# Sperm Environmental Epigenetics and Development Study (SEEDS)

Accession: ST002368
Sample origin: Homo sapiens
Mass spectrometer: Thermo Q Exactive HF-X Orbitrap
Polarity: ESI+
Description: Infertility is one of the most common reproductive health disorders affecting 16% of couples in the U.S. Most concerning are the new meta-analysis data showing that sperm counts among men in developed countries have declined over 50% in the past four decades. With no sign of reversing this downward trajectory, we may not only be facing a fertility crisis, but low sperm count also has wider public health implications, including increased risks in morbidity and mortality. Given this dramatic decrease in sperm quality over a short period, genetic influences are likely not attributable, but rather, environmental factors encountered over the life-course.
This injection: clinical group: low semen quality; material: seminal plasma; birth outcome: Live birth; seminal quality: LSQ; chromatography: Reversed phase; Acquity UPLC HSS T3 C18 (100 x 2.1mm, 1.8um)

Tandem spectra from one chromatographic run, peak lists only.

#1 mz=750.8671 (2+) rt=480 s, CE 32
Strong: 110.071, 120.081, 129.102, 136.075, 155.118, 165.054, 182.081, 200.139, 215.139, 228.134, 243.135, 356.217, 1004.955, 1013.463, 1036.491. Weak: 141.103, 183.112, 185.166, 245.076, 249.097, 267.110, 292.129, 293.113, 327.203, 455.284, 750.873, 963.945, 972.464.

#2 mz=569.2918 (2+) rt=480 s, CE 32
Strong: 84.044, 84.080, 86.096, 88.039, 101.070, 110.071, 120.081, 129.103, 136.076, 147.076, 201.124, 678.356, 739.406, 739.907. Weak: 130.050, 161.093, 183.115, 185.165, 200.138, 202.127, 229.116, 247.108, 563.274, 563.650, 563.949, 591.998, 667.731, 668.034.

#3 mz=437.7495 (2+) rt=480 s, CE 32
Strong: 70.066, 86.097, 110.071, 120.082, 220.109, 235.157, 263.148, 302.778, 322.165, 394.246. Weak: 72.081, 108.910, 149.185, 268.886, 354.553.

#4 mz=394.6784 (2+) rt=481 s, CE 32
Strong: 56.411, 84.044, 84.081, 110.072, 136.087, 189.086, 220.109, 235.153, 259.081, 260.085, 263.145, 377.147, 378.129.

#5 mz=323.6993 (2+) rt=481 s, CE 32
Strong: 175.119, 182.081, 312.178, 314.695, 315.196, 323.700. Weak: 60.056, 70.065, 110.071, 112.087, 124.076, 133.591, 156.078, 156.592, 158.093, 164.070, 185.098, 208.884, 218.868, 295.155, 299.201, 302.784, 305.690, 306.186, 308.932, 317.213, 426.268, 472.278.

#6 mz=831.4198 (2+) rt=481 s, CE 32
Strong: 129.102, 831.410. Weak: 120.081, 131.118, 136.076, 195.083, 245.078, 249.098, 266.125, 319.141, 379.208, 462.297, 569.308, 694.849, 726.888, 740.891, 741.374, 744.394, 800.917, 801.417, 817.418, 818.415, 822.394, 822.910, 827.390, 845.433, 979.491, 979.997.

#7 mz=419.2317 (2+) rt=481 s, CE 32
Strong: 65.198, 67.910, 70.066, 77.168, 84.045, 86.098, 88.130, 116.071, 226.085, 354.133, 385.256, 454.171.

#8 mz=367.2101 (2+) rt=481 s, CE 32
Strong: 75.813, 76.039, 86.097, 106.227, 110.071, 133.061, 153.343, 161.477, 183.371, 215.762, 270.744, 302.793, 315.191, 424.249.

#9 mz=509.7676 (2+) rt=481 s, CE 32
Strong: 86.096, 110.071, 147.076, 284.136, 297.186, 306.157, 315.196, 333.204, 452.224, 509.771, 668.321. Weak: 84.045, 84.081, 120.081, 129.103, 156.078, 201.126, 209.101, 213.128, 249.099, 279.175, 316.203, 355.176, 453.229, 500.762, 555.235, 567.301, 669.320.

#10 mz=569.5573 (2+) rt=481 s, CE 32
Strong: 84.044, 84.080, 86.096, 101.071, 110.072, 129.102, 136.076, 200.141, 201.123, 247.107. Weak: 88.039, 120.081, 141.103, 147.076, 155.118, 156.076, 183.114, 185.164, 228.136, 462.291, 552.371, 553.656, 591.672, 592.004, 629.359, 668.038, 682.380, 683.647.

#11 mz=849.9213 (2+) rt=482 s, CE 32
Strong: 120.081, 129.102, 130.050, 136.076, 147.076, 207.113, 208.109, 209.093, 217.096, 226.122, 227.067, 230.114, 243.145, 244.093, 245.077, 261.118, 358.161, 389.211, 486.224, 503.256, 649.297, 666.320, 667.322, 765.391, 841.415, 849.915, 878.476, 1033.522.

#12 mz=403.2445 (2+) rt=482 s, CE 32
Strong: 84.081, 129.102, 403.245, 446.301. Weak: 84.045, 110.072, 130.087, 139.087, 147.113, 195.084, 240.136, 332.195, 367.715, 376.721, 394.237, 394.731, 410.277, 411.268, 428.292, 429.292, 447.306, 456.281, 513.310, 531.317, 641.360, 642.361, 659.388, 677.386.

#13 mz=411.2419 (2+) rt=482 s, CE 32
Strong: 128.070, 411.243, 446.300. Weak: 68.758, 71.702, 82.065, 84.044, 86.097, 100.076, 110.072, 140.576, 145.097, 220.200, 393.712, 402.235, 404.477, 495.894, 641.373.

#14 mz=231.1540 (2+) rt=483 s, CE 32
Strong: 84.081, 84.960, 86.097, 170.913, 171.014, 183.912, 192.908, 199.022, 199.064, 203.018, 217.031, 217.075, 222.147, 235.085, 393.129. Weak: 54.080, 75.885, 105.033, 144.998, 159.013, 169.351, 180.026, 213.142.

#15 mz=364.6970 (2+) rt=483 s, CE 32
Strong: 84.080, 88.040, 110.071, 136.075, 165.054, 167.092, 178.061, 195.087, 215.858, 218.869, 268.104, 299.200, 302.785, 311.160, 311.705, 329.173, 336.933, 347.177.

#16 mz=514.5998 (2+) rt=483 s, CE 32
Strong: 72.081, 74.060, 84.044, 84.081, 86.096, 101.071, 102.055, 110.071, 120.081, 129.102, 136.076. Weak: 88.039, 183.150, 185.165, 195.086, 201.126, 204.134, 245.078, 358.166, 384.218, 457.740, 537.247, 537.750, 567.939, 568.271, 694.843, 695.354, 817.416.

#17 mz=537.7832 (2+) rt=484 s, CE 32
Strong: 84.044, 84.080, 86.097, 100.076, 101.071, 110.072, 120.081, 129.102, 136.076, 169.134, 201.124, 537.787, 684.001. Weak: 129.066, 130.049, 132.103, 315.197, 379.669, 444.263.

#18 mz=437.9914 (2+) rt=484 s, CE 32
Strong: 72.081, 84.081, 96.205, 110.072, 120.224, 124.993, 808.336.

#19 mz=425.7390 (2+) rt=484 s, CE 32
Strong: 110.071, 132.081, 159.092, 160.096, 170.060, 171.063, 416.719, 417.227. Weak: 302.779, 402.734.

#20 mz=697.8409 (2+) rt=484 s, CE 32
Strong: 101.071, 110.072, 129.067, 129.102, 136.076, 169.134, 183.076, 197.128, 226.120, 240.098, 257.124, 286.176, 311.135, 313.150, 328.163, 373.208, 439.193, 570.234, 598.318, 669.302. Weak: 120.080, 155.080, 185.092, 295.142, 440.198, 509.268, 571.232, 744.388.

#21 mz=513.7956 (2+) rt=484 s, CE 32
Strong: 84.081, 129.102, 204.134, 513.796. Weak: 72.081, 84.045, 86.096, 102.055, 110.071, 129.066, 130.086, 130.106, 147.113, 185.165, 186.124, 187.106, 197.129, 225.122, 240.134, 258.144, 315.166, 333.177, 337.217, 432.245, 545.330, 577.334, 595.345, 673.427.

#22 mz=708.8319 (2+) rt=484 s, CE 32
Strong: 101.071, 110.071, 120.081, 129.066, 129.102, 136.076, 169.133, 183.078, 197.129, 201.123, 286.174, 311.136, 328.161, 439.192, 570.236, 598.313, 620.305, 669.295, 708.840, 730.346, 748.354, 791.344, 819.340, 847.410, 978.456, 1044.453, 1103.477, 1131.475.

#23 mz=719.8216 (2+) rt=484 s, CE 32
Strong: 719.828. Weak: 101.071, 102.055, 110.072, 120.081, 129.103, 136.075, 173.094, 183.078, 185.164, 201.087, 201.126, 226.121, 248.116, 249.103, 364.155, 460.286, 634.773, 635.297, 661.286, 675.810, 684.304, 684.796, 702.332, 704.835, 711.328, 804.426, 1103.506.

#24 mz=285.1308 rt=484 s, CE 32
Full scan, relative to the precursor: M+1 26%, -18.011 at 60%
Strong: 84.960, 123.042, 197.079, 285.128.

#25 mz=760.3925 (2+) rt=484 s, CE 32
Strong: 110.072, 120.081, 129.102, 136.075, 462.295. Weak: 130.049, 131.118, 147.077, 201.124, 223.109, 225.124, 242.152, 249.097, 302.787, 460.271, 463.287, 466.186, 731.318, 751.375, 752.370, 756.113, 835.391, 932.772, 933.117, 933.451.

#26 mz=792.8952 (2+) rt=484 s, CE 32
Strong: 110.072, 120.081, 129.103, 136.076, 195.085, 221.103, 245.078, 249.097, 761.355, 789.107, 789.407, 792.904. Weak: 138.056, 185.165, 201.125, 209.095, 226.119, 358.163, 434.726, 722.681, 744.376, 744.881, 781.621, 784.379, 800.911, 890.445, 979.486, 980.000.

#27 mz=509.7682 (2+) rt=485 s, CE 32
Strong: 84.045, 84.081, 86.097, 110.071, 201.127, 284.133, 297.184, 315.195, 452.222, 500.755, 509.765, 668.320. Weak: 102.773, 120.082, 121.064, 129.104, 132.551, 136.075, 215.971, 333.207, 453.237, 457.784.

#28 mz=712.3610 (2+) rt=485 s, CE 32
Strong: 101.072, 102.056, 110.071, 120.081, 129.067, 129.102, 130.049, 136.076, 147.077, 201.124, 217.083, 234.110, 239.149, 302.793, 446.304, 662.327, 707.349, 707.596, 837.743, 838.079, 871.451, 934.974, 935.467, 992.490, 992.974, 1021.008, 1021.485, 1070.526.

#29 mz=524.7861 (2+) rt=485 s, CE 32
Strong: 129.102, 524.787. Weak: 84.044, 84.081, 86.097, 102.055, 129.070, 130.086, 147.112, 151.085, 197.129, 204.134, 226.116, 240.134, 376.146, 439.215, 454.226, 460.744, 515.785, 516.284, 567.314, 577.335, 595.339, 695.410, 824.447, 845.443, 920.477, 1026.593.

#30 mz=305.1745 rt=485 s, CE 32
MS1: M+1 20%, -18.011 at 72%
Strong: 81.070, 91.054, 93.070, 95.086, 105.070, 107.085, 109.101, 117.070, 119.086, 129.070, 131.085, 133.065, 143.085, 145.102, 147.081, 157.101, 167.085, 181.102, 183.116, 218.868, 223.148, 227.146, 241.160, 245.156, 251.145, 259.171, 269.154, 287.164.

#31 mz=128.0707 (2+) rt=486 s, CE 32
Strong: 82.065, 100.076, 113.019, 115.015, 128.070. Weak: 53.150, 55.054, 57.045, 70.065, 84.044, 84.081, 85.084, 86.060, 94.554, 96.938, 97.003, 99.003, 110.060, 111.043, 112.112, 114.023, 114.948, 132.959, 133.026, 144.583.

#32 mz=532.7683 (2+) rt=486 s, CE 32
Strong: 84.081, 523.764, 532.770. Weak: 84.044, 86.097, 102.055, 110.072, 129.102, 136.075, 197.128, 278.080, 347.186, 347.677, 352.688, 356.190, 408.202, 431.203, 440.211, 459.717, 468.721, 469.223, 514.756, 515.250, 524.262, 524.757, 704.368, 936.433, 937.425.

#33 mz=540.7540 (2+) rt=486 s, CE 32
Strong: 84.081, 86.096, 129.102, 531.752, 532.252, 540.757. Weak: 84.045, 102.055, 110.072, 129.067, 130.086, 141.103, 147.113, 197.128, 204.133, 240.135, 266.061, 284.071, 294.055, 312.062, 369.090, 407.123, 476.224, 489.227, 510.744, 522.737, 523.242, 531.256.

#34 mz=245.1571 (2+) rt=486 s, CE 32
Strong: 70.065, 81.070, 84.960, 113.035, 114.103, 120.081, 145.064, 147.081, 154.074, 171.081, 183.913, 185.132, 199.944, 213.959, 217.133, 217.954, 218.868, 220.883, 227.144, 231.048, 236.152. Weak: 143.085, 194.124, 201.922, 202.871, 203.940, 213.040, 231.968.

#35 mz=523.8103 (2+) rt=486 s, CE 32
Strong: 84.044, 84.081, 86.096, 102.055, 110.072, 120.081, 129.102, 136.076, 460.280, 515.775, 523.806. Weak: 87.100, 88.040, 129.067, 132.103, 197.129, 201.125, 204.135, 240.135, 247.115, 248.115, 249.116, 392.131, 567.315, 577.330, 595.350, 920.465, 933.517.

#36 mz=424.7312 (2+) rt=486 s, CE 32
Strong: 84.082, 110.072, 129.102, 132.081, 159.093, 170.059, 178.496, 215.956, 302.796, 379.138, 388.150, 402.621, 407.212, 416.219, 416.722.

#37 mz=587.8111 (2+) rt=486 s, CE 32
Strong: 84.081, 86.097, 110.071, 120.081, 129.103, 587.811. Weak: 84.045, 129.067, 130.086, 136.075, 147.113, 156.077, 186.091, 201.125, 231.113, 235.118, 315.193, 332.193, 360.470, 442.271, 458.765, 460.280, 461.282, 473.563, 527.262, 572.309, 585.317, 648.374.

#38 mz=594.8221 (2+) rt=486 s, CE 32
Strong: 84.045, 84.081, 86.097, 102.055, 110.072, 120.080, 129.069, 129.102, 197.129, 240.135, 577.336. Weak: 136.076, 139.087, 147.077, 197.166, 207.151, 224.178, 225.123, 242.188, 258.148, 270.182, 371.228, 482.261, 567.348, 567.802, 576.813, 585.816, 586.313.

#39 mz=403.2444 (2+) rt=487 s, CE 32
Strong: 84.081, 129.102, 403.245, 446.301. Weak: 84.044, 110.071, 130.087, 130.106, 147.113, 195.088, 240.133, 332.193, 367.711, 376.717, 377.225, 385.729, 394.241, 394.733, 410.282, 428.294, 447.304, 456.289, 503.320, 513.309, 531.317, 641.369, 642.353, 677.379.

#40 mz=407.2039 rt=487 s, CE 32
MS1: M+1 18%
Strong: 407.204. Weak: 389.193.

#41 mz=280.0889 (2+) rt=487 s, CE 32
Strong: 84.044, 86.096, 136.076, 247.108, 280.089. Weak: 104.107, 107.050, 188.060, 206.070, 221.019, 224.573, 225.075, 231.100, 257.079, 263.070, 268.049, 275.100, 286.059, 289.095, 289.595, 303.084, 313.050, 330.078, 331.062, 350.139, 356.092, 402.097, 448.142.

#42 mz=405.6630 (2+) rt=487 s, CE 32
Strong: 72.081, 370.144, 405.663. Weak: 79.627, 84.044, 86.096, 102.055, 130.216, 140.070, 290.045, 299.623, 308.055, 336.052, 347.142, 348.134, 354.063, 361.138, 370.646, 396.659, 465.092.

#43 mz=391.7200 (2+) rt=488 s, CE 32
Strong: 84.045, 86.096, 88.039, 110.071, 136.076, 137.078, 149.023, 247.108, 248.110, 275.100, 276.106, 373.154. Weak: 71.085, 89.043, 107.049, 108.052, 167.034, 203.088, 249.112, 251.148, 280.100, 315.196, 319.139, 333.202, 361.158, 432.227, 442.266, 651.325.

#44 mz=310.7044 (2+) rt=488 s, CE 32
Strong: 66.109, 72.937, 73.046, 75.399, 84.081, 96.937, 110.071, 136.075, 144.017, 190.871, 208.882, 225.044, 264.872, 266.164, 280.089, 280.588, 284.882, 292.696, 296.916, 301.201, 301.701, 310.702, 428.290.

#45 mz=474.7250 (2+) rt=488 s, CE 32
Strong: 86.096, 188.070, 205.098. Weak: 70.066, 74.060, 84.045, 84.081, 88.039, 102.055, 110.072, 115.086, 129.102, 136.076, 144.083, 146.061, 159.093, 188.104, 189.078, 201.123, 216.098, 247.107, 275.101, 318.194, 390.128, 410.875, 543.767, 577.183, 940.860.

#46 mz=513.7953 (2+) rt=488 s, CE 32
Strong: 84.081, 129.102, 204.135, 513.796. Weak: 72.081, 84.044, 86.096, 102.055, 110.072, 129.068, 130.086, 136.077, 147.113, 186.125, 197.129, 197.165, 222.126, 225.118, 240.134, 315.167, 333.180, 337.218, 432.248, 536.744, 545.327, 577.332, 595.344, 823.464.

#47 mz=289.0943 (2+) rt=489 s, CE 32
Strong: 84.045, 86.097, 271.169, 280.089, 280.591. Weak: 57.654, 91.175, 119.731, 136.077, 225.157, 242.929, 247.106, 268.049.

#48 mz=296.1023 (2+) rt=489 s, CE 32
Strong: 84.045, 280.089, 280.591. Weak: 86.096, 107.050, 132.102, 136.076, 170.049, 188.059, 206.069, 224.574, 225.073, 231.098, 233.579, 247.107, 257.081, 268.053, 275.099, 281.910, 286.059, 289.094, 289.596, 299.060, 303.085, 350.138, 356.090, 402.094, 448.143.

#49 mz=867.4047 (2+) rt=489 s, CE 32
Strong: 861.402, 861.742, 867.413. Weak: 120.081, 129.103, 136.076, 199.181, 233.165, 618.273, 642.329, 714.310, 798.379, 823.060, 823.398, 823.732, 824.064, 827.377, 829.730, 847.054, 847.399, 852.748, 853.073, 853.407, 855.896, 856.413, 862.077, 862.412, 890.455.

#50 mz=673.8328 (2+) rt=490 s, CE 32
Strong: 102.055, 129.102, 130.050, 136.076, 226.120, 227.066, 243.142, 356.109, 389.210, 441.198, 469.193, 503.254, 582.277, 649.295, 666.320, 681.345, 765.389. Weak: 147.076, 208.108, 209.092, 261.121, 423.187, 470.197, 520.251, 583.280, 667.323, 748.362, 878.475.

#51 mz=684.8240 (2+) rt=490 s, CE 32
Strong: 684.825. Weak: 102.055, 129.102, 130.050, 147.076, 181.061, 227.066, 243.138, 283.101, 356.109, 378.090, 441.197, 469.193, 525.236, 527.259, 529.275, 571.795, 582.277, 611.789, 620.800, 640.343, 676.313, 676.811, 688.303, 787.371, 788.375, 900.457, 1108.533.
